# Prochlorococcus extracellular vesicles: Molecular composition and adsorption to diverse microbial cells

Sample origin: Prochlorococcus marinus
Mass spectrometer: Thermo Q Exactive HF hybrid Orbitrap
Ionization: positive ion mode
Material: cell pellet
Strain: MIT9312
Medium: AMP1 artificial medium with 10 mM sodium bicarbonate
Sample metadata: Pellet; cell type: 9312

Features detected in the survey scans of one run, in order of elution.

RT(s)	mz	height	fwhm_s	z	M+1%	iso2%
602	147.055	5.5e4	76	-	-	-
603	240.023	4.3e5	34	-	-	-
603	180.999	1.5e5	15	-	-	-
603	200.994	1.0e5	12	-	-	-
603	214.974	8.6e4	14	-	-	-
603	143.120	8.0e4	98	-	-	-
603	255.953	7.7e4	9	-	-	-
603	479.174	7.1e4	12	-	-	-
603	112.076	6.5e4	113	-	-	-
603	242.987	6.4e4	9	-	-	-
603	225.196	5.9e4	49	-	-	-
604	240.986	7.6e4	38	-	-	-
604	115.059	6.7e4	56	-	-	-
604	285.030	6.6e4	68	-	-	-
605	172.116	3.8e5	91	-	-	-
605	391.094	2.7e5	75	-	-	-
605	164.126	1.5e5	21	-	-	-
605	114.055	5.9e4	22	-	-	-
606	168.025	6.4e4	76	-	-	-
606	143.114	5.6e4	85	-	-	-
607	113.091	1.6e5	119	-	-	-
607	531.201	9.3e4	50	-	-	-
607	132.066	7.0e4	11	-	-	-
608	224.128	3.2e5	105	-	-	-
608	225.207	3.0e5	202	1	16	-
608	244.264	2.2e5	125	-	-	-
608	309.041	1.9e5	81	-	-	-
608	208.133	1.5e5	28	-	-	-
608	129.102	1.5e5	125	-	-	-
608	180.113	7.8e4	91	-	-	-
608	229.049	6.0e4	8	-	-	-
608	158.096	5.8e4	99	-	-	-
609	354.051	1.1e5	43	-	-	-
609	162.103	9.0e4	117	-	-	-
609	270.076	8.2e4	6	-	-	-
609	183.073	7.4e4	17	-	-	-
609	241.155	5.7e4	35	-	-	-
610	149.027	1.1e5	9	-	-	-
610	173.128	6.2e4	24	-	-	-
610	141.085	5.7e4	18	-	-	-
611	208.093	1.8e5	9	-	-	-
611	249.120	1.3e5	7	-	-	-
611	226.103	7.3e4	65	-	-	-
612	266.084	1.4e5	11	-	-	-
612	265.050	9.5e4	12	-	-	-
612	206.025	6.8e4	12	-	-	-
612	166.139	6.1e4	15	-	-	-
613	207.059	1.1e5	14	-	-	-
614	109.076	2.7e5	133	-	-	-
614	228.207	1.7e5	37	-	-	-
614	168.113	1.6e5	118	-	-	-
614	209.129	8.3e4	23	-	-	-
614	167.154	7.4e4	116	-	-	-
614	144.102	7.2e4	117	-	-	-
614	121.076	6.5e4	118	-	-	-
614	247.129	5.4e4	16	-	-	-
614	302.925	5.4e4	32	-	-	-
615	125.108	2.5e5	118	-	-	-
615	139.087	1.6e5	120	-	-	-
615	113.082	1.2e5	118	-	-	-
615	189.113	7.3e4	115	-	-	-
616	138.103	2.2e5	137	-	-	-
616	150.103	1.8e5	121	-	-	-
616	177.114	1.2e5	120	-	-	-
617	219.989	2.7e5	58	-	-	-
617	120.973	1.3e5	57	-	-	-
617	193.109	1.2e5	122	-	-	-
617	786.165	1.1e5	16	-	-	-
617	587.453	7.9e4	115	-	-	-
618	274.057	1.1e5	32	-	-	-
618	352.117	6.1e4	12	-	-	-
618	452.147	5.8e4	59	-	-	-
618	310.054	5.6e4	5	-	-	-
618	247.058	2.2e5	9	-	-	-
618	209.052	2.1e5	77	-	-	-
618	353.936	1.3e5	59	-	-	-
618	129.139	1.3e5	32	-	-	-
618	157.097	8.6e4	94	-	-	-
618	220.170	5.8e4	80	-	-	-
618	216.124	5.6e4	11	-	-	-
619	239.985	1.9e5	58	-	-	-
619	127.062	1.4e5	127	-	-	-
619	186.944	1.1e5	34	-	-	-
619	125.090	9.0e4	117	-	-	-
619	272.295	7.9e4	123	-	-	-
619	238.951	6.5e4	57	-	-	-
620	148.097	2.5e5	105	-	-	-
620	237.955	8.2e4	36	-	-	-
620	303.959	7.4e4	38	-	-	-
621	193.134	7.2e4	96	-	-	-
621	224.073	5.5e4	29	-	-	-
622	183.075	1.5e5	10	-	-	-
622	223.021	1.4e5	58	-	-	-
622	155.982	5.8e4	58	-	-	-
622	295.978	5.4e4	16	-	-	-
624	449.147	2.7e5	69	-	-	-
624	221.128	1.8e5	47	-	-	-
624	230.140	9.8e4	120	-	-	-
624	107.061	5.7e4	108	-	-	-
625	128.954	4.0e5	43	-	-	-
625	146.980	2.9e5	232	-	-	-
626	299.059	7.1e4	10	-	-	-
626	396.970	6.3e4	26	-	-	-
627	166.082	1.5e5	66	-	-	-
627	318.103	1.5e5	10	-	-	-
627	272.134	1.4e5	12	-	-	-
627	457.112	7.2e4	22	-	-	-
627	316.160	6.7e4	10	-	-	-
627	255.107	5.8e4	10	-	-	-
627	276.093	5.4e4	65	-	-	-
628	277.089	3.7e5	11	1	13	-
628	288.056	6.7e4	14	-	-	-
628	175.108	6.2e4	20	-	-	-
630	289.089	2.3e5	15	1	19	-
630	155.129	1.4e5	135	-	-	-
630	161.999	9.8e4	55	-	-	-
631	221.023	4.6e5	59	-	-	-
632	307.081	4.4e5	9	1	18	19
632	266.067	2.8e5	9	-	-	-
632	306.047	1.9e5	7	-	-	-
632	453.051	9.4e4	8	-	-	-
632	137.984	7.8e4	67	-	-	-
632	305.138	7.5e4	8	-	-	-
633	275.091	3.0e5	65	-	-	-
633	237.001	8.8e4	57	-	-	-
633	102.034	7.1e4	114	-	-	-
633	323.058	6.1e4	21	-	-	-
633	347.061	6.0e4	6	-	-	-
633	270.012	5.5e4	61	-	-	-
635	223.987	9.3e4	59	-	-	-
635	463.163	6.2e4	38	-	-	-
635	128.107	6.1e4	77	-	-	-
636	178.072	3.4e5	12	-	-	-
636	259.008	1.3e5	23	-	-	-
636	271.008	6.3e4	60	-	-	-
638	141.085	7.9e4	76	-	-	-
639	128.118	4.4e5	119	-	-	-
639	385.129	4.2e5	12	1	16	-
639	88.051	2.7e5	123	-	-	-
639	130.098	2.0e5	99	-	-	-
639	192.087	8.8e4	14	-	-	-
639	263.034	8.6e4	9	-	-	-
639	263.074	7.4e4	15	-	-	-
639	160.133	7.2e4	107	-	-	-
639	156.042	6.3e4	48	-	-	-
639	186.222	6.3e4	112	-	-	-
640	102.055	2.9e5	10	-	-	-
640	264.068	1.1e5	10	-	-	-
640	123.092	9.6e4	90	-	-	-
640	204.009	7.3e4	11	-	-	-
640	214.067	6.1e4	5	-	-	-
641	180.062	4.3e5	10	-	-	-
641	224.088	2.1e5	10	-	-	-
641	171.074	6.6e4	6	-	-	-
642	130.047	3.6e5	10	-	-	-
642	221.088	2.4e5	10	-	-	-
642	223.054	1.6e5	12	-	-	-
642	304.060	1.2e5	11	-	-	-
642	183.061	6.0e4	7	-	-	-
643	193.063	1.6e5	32	-	-	-
643	234.070	1.3e5	8	-	-	-
643	373.094	8.2e4	64	-	-	-
643	182.060	6.5e4	10	-	-	-
643	321.025	6.4e4	8	-	-	-
643	322.058	6.3e4	9	-	-	-
645	165.064	1.5e5	46	-	-	-
645	126.078	7.6e4	93	-	-	-
645	165.077	7.0e4	7	-	-	-
646	102.128	4.8e5	754	-	-	-
646	127.098	1.0e5	117	-	-	-
646	153.113	6.0e4	84	-	-	-
647	88.076	6.4e5	756	1	5	-
647	221.987	7.6e4	56	-	-	-
647	126.092	5.3e4	82	-	-	-
648	239.021	5.8e5	62	-	-	-
648	237.987	4.6e5	59	-	-	-
648	238.988	1.9e5	62	-	-	-
648	150.128	1.6e5	7	-	-	-
648	223.039	7.2e4	58	-	-	-
648	146.081	7.2e4	19	-	-	-
648	174.088	6.5e4	25	-	-	-
648	352.980	6.5e4	62	-	-	-
648	128.071	6.0e4	91	-	-	-
649	236.953	1.6e5	19	-	-	-
649	267.976	7.1e4	59	-	-	-
649	179.997	6.4e4	59	-	-	-
649	220.990	6.3e4	57	-	-	-
649	152.039	6.2e4	107	-	-	-
651	90.092	6.1e5	124	-	-	-
651	183.073	9.5e4	84	-	-	-
652	195.974	7.4e4	56	-	-	-
652	140.004	6.6e4	66	-	-	-
653	241.019	2.5e5	61	-	-	-
653	231.983	1.4e5	61	-	-	-
653	233.063	1.1e5	11	-	-	-
653	224.073	6.5e4	20	-	-	-
653	99.069	5.8e4	115	-	-	-
654	84.056	1.2e5	121	-	-	-
654	222.024	1.2e5	59	-	-	-
654	437.997	9.6e4	59	1	47	43
